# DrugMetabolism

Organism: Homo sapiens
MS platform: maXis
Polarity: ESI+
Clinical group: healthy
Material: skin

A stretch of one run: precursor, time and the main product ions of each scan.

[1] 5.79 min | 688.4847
strong (>30%): 215.1433 175.1310 273.1833 186.1209 244.1650 117.0848 233.1731 389.2558 447.2927 685.4993 505.3367 679.4630 685.4518 214.1335 331.2296 302.2061 157.0968 686.4587 101.0927 506.3391 686.4897 115.0720 621.4160
medium (5-30%): 302.7092 371.2351 81.0266 157.1208 331.7289

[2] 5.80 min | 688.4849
strong (>30%): 117.0861 186.1212 215.1433 244.1640 505.3336 81.0239 273.1863 389.2538 563.3796 175.1299 185.1139 115.0704 243.1576 685.4614
medium (5-30%): 685.5056 447.3021 157.1211 295.0093 214.1366 686.4601 679.4616 173.1169 157.1012 159.1345 101.0908 387.2373 621.4224 176.1331

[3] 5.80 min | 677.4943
strong (>30%): 365.1351 337.1039
medium (5-30%): 175.1287 117.0867 366.1396 137.1039 233.1735 108.0813 166.1238 291.2146 115.0690 204.1531 338.1073 157.1193 262.1973 675.5005 677.4861
weak (<5%): 195.1422 99.0760 674.4720 675.4607 87.0376 349.2595 146.1057 251.1821 674.4000 215.1577 425.3028

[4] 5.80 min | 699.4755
strong (>30%): 699.4784
medium (5-30%): 697.5500 697.4713
weak (<5%): 175.1281 195.1458 696.5120 696.9951 173.1147 689.0045 447.2930 115.0701 242.1408 466.3629 483.3843 588.9032 81.0277 336.2604 678.0049 233.1812 301.7030 321.2409 455.3357 477.2887 454.2586 621.4257 302.2171 371.3306 428.3945

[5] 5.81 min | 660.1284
strong (>30%): 657.4894 409.2646 438.2868 467.3017 658.4981 525.3507 447.2908 380.7466 186.1224 215.1417
medium (5-30%): 117.0833 247.8256 380.2531 467.8112 658.4277 267.1756 273.1834 248.1630 389.2528 621.4192 286.8523 157.1195 108.0807 244.1630 409.7748 233.1740 313.1974 505.3371

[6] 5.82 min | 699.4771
strong (>30%): 699.4773
medium (5-30%): 697.5137 697.5550
weak (<5%): 175.1294 244.1639 186.1225 696.5167 117.0847 697.4719 697.4142 688.5321 695.5450 389.2577 695.6153 618.3650 487.3434 355.2771 466.3645 389.7801 330.7247 197.1559 509.3236 89.0553 239.1620 173.1144 337.1002 357.2074 694.8157

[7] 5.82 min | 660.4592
strong (>30%): 657.4902 247.8265 467.3121 409.2665 215.1443 658.4721 302.2032 447.2943 505.3304 157.1195 438.7906 117.0862 157.1023 380.2456 409.7732 273.1855 389.2505 233.1767
medium (5-30%): 228.8164 267.1819 438.2832 380.7526 371.2397 87.0372 621.4171 563.3707 286.8583 186.1175

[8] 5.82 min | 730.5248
strong (>30%): 108.0804 175.1288 87.0376 233.1729 99.0758 117.0859 291.2179 273.1881 166.1257 115.0715 215.1454 563.3770 195.8010 137.0997 224.1682 727.5660 727.5314
medium (5-30%): 157.1205 505.3325 727.4885 81.0270 447.2900 195.1457 196.1296 572.9077 679.4634 389.2747 621.4167

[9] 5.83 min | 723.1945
strong (>30%): 175.1305 117.0859 233.1707 108.0797 137.1015 99.0761 157.1167
medium (5-30%): 291.2146 101.0934 166.1224 720.4863 721.4822 204.1506 176.1321 118.0922 224.1682 349.2635 115.0738 719.4648 262.1946 291.7166 407.2979 668.0997 100.0769 483.3506 195.1389 87.0390 721.4036

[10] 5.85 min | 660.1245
strong (>30%): 438.2897 409.2645 175.1306 467.3068 657.4920 248.1643 658.4211 186.1199 247.8300 658.4927 233.1748 273.1833 267.1770 389.2480 438.7964 117.0860 137.1010 87.0384 447.2919 409.7649 351.2218 380.2464 157.1206 215.1409 467.8086 505.3406 305.8763 496.3300

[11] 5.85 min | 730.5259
strong (>30%): 117.0866 108.0806 233.1712 175.1284 157.1187 137.1010 727.4190 505.3282 215.1438 166.1238 728.9943 291.2142 728.5077
medium (5-30%): 244.1673 224.1684 727.5667 728.4277 186.1188 195.1468 318.2258 101.0887 621.4238 253.8429 115.0686 87.0378 447.2995 679.4606 273.1942

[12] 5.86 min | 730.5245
strong (>30%): 728.4968 728.9957 108.0804 233.1703 117.0879 175.1295 137.1023 166.1263 447.2925 115.0710
medium (5-30%): 157.1188 679.4673 505.3329 727.4199 727.4662 728.4475 273.1896 224.1642 195.1464 337.1060 563.3773 215.1620 621.4130 727.5045 99.0757 81.0242 367.2661 177.1116

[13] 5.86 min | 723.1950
strong (>30%): 175.1306 117.0856 233.1703 108.0814 99.0749 137.1019 166.1232 115.0701 291.2177
medium (5-30%): 87.0382 101.0883 157.1198 234.1768 720.4732 118.0885 367.2681 425.3128 349.2577 195.1472 721.4949 483.3505 721.4687 224.1684 292.2181 407.3019 337.1030 176.1315 719.4916

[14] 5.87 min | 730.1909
strong (>30%): 337.1039 728.4977 175.1309 166.1249 117.0854
medium (5-30%): 338.1069 137.1031 233.1706 244.1642 195.1473 108.0793 505.3306 215.1470 621.4136 87.0389 389.2535 115.0710 99.0752 727.4650 279.1937 427.3047 224.1683 177.1149 195.8017 447.2911 339.1172 157.1182 679.4559

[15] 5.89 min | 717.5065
strong (>30%): 117.0865 186.1223 389.2529 215.1439 244.1639 621.4147 505.3330 175.1327 233.1752 563.3733 715.5024 715.5485 717.5064 273.1815
medium (5-30%): 679.4600 99.0753 157.1002 166.1243 447.2869 108.0823 115.0714 331.2129 291.2092 487.3209 622.4182 302.7079 619.3975 391.2531

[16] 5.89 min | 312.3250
strong (>30%): 312.3254
medium (5-30%): 149.0571
weak (<5%): 275.1993 151.0702 85.0929 99.0774 142.9935 214.1300 295.2882 105.0314 149.0196 205.1889 183.1152 193.1522 147.1116 157.0986 199.1170 175.1032 308.1057 199.1417 293.2181 301.0327

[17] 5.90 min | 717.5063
strong (>30%): 186.1217 215.1425 117.0866 244.1640 273.1858 233.1754 447.2882 175.1303 505.3340 715.5407 115.0716 157.0990 157.1194 389.2482 302.2097 81.0244 563.3749 331.2251 621.4168
medium (5-30%): 715.5013 99.0731 679.4550 717.5090 235.1577 206.1358 118.0885 214.1318 185.1131

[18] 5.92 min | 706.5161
strong (>30%): 365.1366 175.1303 233.1734 108.0791 137.1028 204.1515 117.0867
medium (5-30%): 262.1948 166.1244 291.2154 99.0756 157.1204 366.1435 87.0378 703.4605 101.0908 115.0696 703.5033 159.1388 367.2668 702.9556 320.2377 337.1026 234.1786 349.2559 195.1457 704.4569 483.3566

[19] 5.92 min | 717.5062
strong (>30%): 186.1208 215.1421 117.0863 273.1910 447.2925 175.1288 233.1720 244.1666 302.2095 115.0694 99.0748 157.1187 157.0990 679.4612 505.3333
medium (5-30%): 214.1323 389.2492 715.5076 87.0374 81.0234 185.1109 331.2111 561.3617 302.7115 621.4158 331.7298 619.3966 206.1360

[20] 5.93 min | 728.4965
strong (>30%): 728.4969
medium (5-30%): 175.1304 233.1742 447.2951 273.1849 117.0848 115.0699 166.1241 215.1485 137.1026 87.0373 195.8010 99.0739 563.3763 195.1449 186.1226 108.0781
weak (<5%): 725.5425 505.3337 244.1623 291.2142 157.1220 224.1686 726.5181 621.4304 389.2527 81.0260 206.1369

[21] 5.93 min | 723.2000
strong (>30%): 117.0853 175.1297 233.1710 108.0801 137.1020
medium (5-30%): 115.0708 99.0751 291.2153 157.1185 87.0382 166.1259 599.4426 101.0887 425.3055 721.5133 204.1545 231.1596 407.3024 135.0965 292.2160 176.1332 349.2563 657.4731 310.2305 159.1366 195.1453 600.4421 320.2463

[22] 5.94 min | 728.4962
strong (>30%): 728.4952
medium (5-30%): 233.1746 117.0855 175.1301 108.0801 137.1021 273.1879 115.0708 101.0921 291.2141 244.1643 195.1472 302.2042 563.3820 166.1234 505.3347 157.1174 186.1192 195.7998 726.5012 726.5414 99.0722
weak (<5%): 215.1417 206.1344 679.4571 725.5587 447.2948 725.4678

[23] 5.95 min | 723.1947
strong (>30%): 117.0863 175.1293 233.1745 108.0809 101.0912
medium (5-30%): 166.1244 291.2173 115.0714 157.1161 137.0990 204.1508 349.2564 425.3110 719.4974 600.4394 721.5063 176.1377 721.4526 262.2029 173.1175 483.3553 118.0931 273.1838 309.2140 146.1050 195.1482 350.2630 720.4813

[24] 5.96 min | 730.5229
strong (>30%): 728.4976 728.9985 727.4880 117.0861
medium (5-30%): 175.1291 727.9933 233.1740 137.1045 215.1452 186.1200 563.3726 108.0811 157.1204 99.0752 447.2978 166.1250 244.1628 273.1764 679.4634 621.4167 389.2532 195.1479 196.1324 730.5145 115.0703 206.1356 224.1679 157.1016

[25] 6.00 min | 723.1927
strong (>30%): 117.0853 175.1298 233.1721 137.1018 115.0694 108.0800 99.0740
medium (5-30%): 349.2554 166.1255 291.2174 195.1427 87.0384 721.4800 145.1172 159.1338 407.3037 234.1763 101.0886 425.3022 367.2697 657.4752 292.2041 483.3496 347.2441 719.5068 721.5536 721.5283 235.1832

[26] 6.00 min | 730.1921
strong (>30%): 117.0848 175.1295 137.1018 166.1236 215.1437 233.1719 195.1458 108.0797 273.1884 728.4943 157.1204 99.0749
medium (5-30%): 505.3358 115.0695 621.4210 186.1208 727.5662 727.4983 679.4517 87.0385 291.2213 244.1606 447.2886 81.0246 224.1659 279.1973 563.3883 317.8915

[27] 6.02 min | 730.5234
strong (>30%): 175.1294 117.0855 233.1724 137.1036 108.0797 166.1234 157.1182 195.1447 291.2135 99.0744
medium (5-30%): 101.0903 679.4667 215.1485 389.2437 115.0709 447.2910 621.4172 87.0367 505.3360 273.1898 563.3719 195.8026 622.4195 235.1598 186.1202 204.1516 206.1373 349.2593

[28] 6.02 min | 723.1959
strong (>30%): 117.0859 175.1295 108.0809 115.0700 233.1740
medium (5-30%): 291.2184 87.0362 99.0746 195.1470 204.1481 719.5118 101.0885 166.1238 721.5017 118.0884 157.1193 137.1019 425.3139 262.1925 483.3452 407.2986 720.4929 349.2627 175.1611 350.2653 176.1326 75.0387 97.0582

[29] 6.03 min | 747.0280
strong (>30%): 745.1775 745.5137 744.8441
medium (5-30%): 273.1873 215.1438 621.4215 99.0743 186.1216 447.2962 175.1287 117.0854 244.1656 505.3327 389.2537 737.5042 302.2117 331.2255 679.4554 115.0693 291.2142 743.5174 331.7314 81.0236 563.3734
weak (<5%): 233.1731 166.1214 243.1567 264.1864

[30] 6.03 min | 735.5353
strong (>30%): 175.1305 117.0869 233.1713 108.0813 137.1037 409.2645
medium (5-30%): 166.1246 438.2892 99.0748 204.1534 291.2149 262.1939 101.0909 496.3251 115.0709 467.3113 157.1171 159.1341 186.1229 438.7848 505.3330 483.3470 291.7170 215.1394 313.1984 320.2377 325.2215 525.8495
